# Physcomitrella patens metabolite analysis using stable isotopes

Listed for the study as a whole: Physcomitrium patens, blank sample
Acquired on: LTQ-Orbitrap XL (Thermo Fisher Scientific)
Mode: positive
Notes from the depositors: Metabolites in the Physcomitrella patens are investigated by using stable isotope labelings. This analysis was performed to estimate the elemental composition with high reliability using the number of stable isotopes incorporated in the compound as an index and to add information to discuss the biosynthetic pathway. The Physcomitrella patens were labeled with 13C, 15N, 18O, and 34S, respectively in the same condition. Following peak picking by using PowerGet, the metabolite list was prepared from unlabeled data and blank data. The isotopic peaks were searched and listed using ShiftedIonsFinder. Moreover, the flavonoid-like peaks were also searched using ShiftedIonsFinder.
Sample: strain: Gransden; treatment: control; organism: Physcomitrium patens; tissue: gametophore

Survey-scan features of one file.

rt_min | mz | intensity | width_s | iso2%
6.01 | 203.103 | 1.0e5 | 10 | -
6.01 | 309.129 | 7.1e4 | 10 | -
6.01 | 304.156 | 6.9e4 | 5 | -
6.01 | 361.134 | 5.4e4 | 10 | -
6.01 | 296.134 | 5.2e4 | 10 | -
6.01 | 478.126 | 4.7e4 | 9 | -
6.01 | 249.108 | 4.7e4 | 10 | -
6.01 | 166.053 | 4.6e4 | 10 | -
6.01 | 304.171 | 4.6e4 | 9 | -
6.01 | 405.198 | 3.9e4 | 10 | -
6.01 | 380.108 | 3.5e4 | 9 | -
6.01 | 181.071 | 3.1e4 | 14 | -
6.01 | 378.161 | 3.0e4 | 7 | -
6.01 | 367.064 | 2.7e4 | 10 | -
6.01 | 150.020 | 2.3e4 | 12 | -
6.01 | 295.024 | 2.2e4 | 12 | -
6.01 | 152.577 | 1.8e4 | 7 | -
6.01 | 344.119 | 1.8e4 | 7 | -
6.01 | 405.099 | 1.8e4 | 12 | -
6.01 | 302.064 | 1.7e4 | 7 | -
6.03 | 332.648 | 1.5e5 | 9 | -
6.03 | 153.083 | 1.4e5 | 9 | -
6.03 | 388.094 | 1.3e5 | 9 | -
6.03 | 564.214 | 8.4e4 | 9 | -
6.03 | 130.083 | 8.1e4 | 9 | -
6.03 | 402.129 | 7.8e4 | 7 | -
6.03 | 305.159 | 7.5e4 | 10 | -
6.03 | 590.266 | 5.8e4 | 12 | -
6.03 | 144.573 | 5.7e4 | 5 | -
6.03 | 121.068 | 5.1e4 | 9 | -
6.03 | 159.025 | 4.8e4 | 14 | -
6.03 | 422.680 | 4.1e4 | 7 | -
6.03 | 489.115 | 3.3e4 | 9 | -
6.03 | 164.063 | 3.3e4 | 16 | -
6.03 | 492.192 | 3.0e4 | 7 | -
6.03 | 287.135 | 2.9e4 | 9 | -
6.03 | 282.087 | 2.9e4 | 10 | -
6.03 | 370.074 | 2.7e4 | 9 | -
6.03 | 515.137 | 2.6e4 | 7 | -
6.03 | 200.044 | 2.6e4 | 10 | -
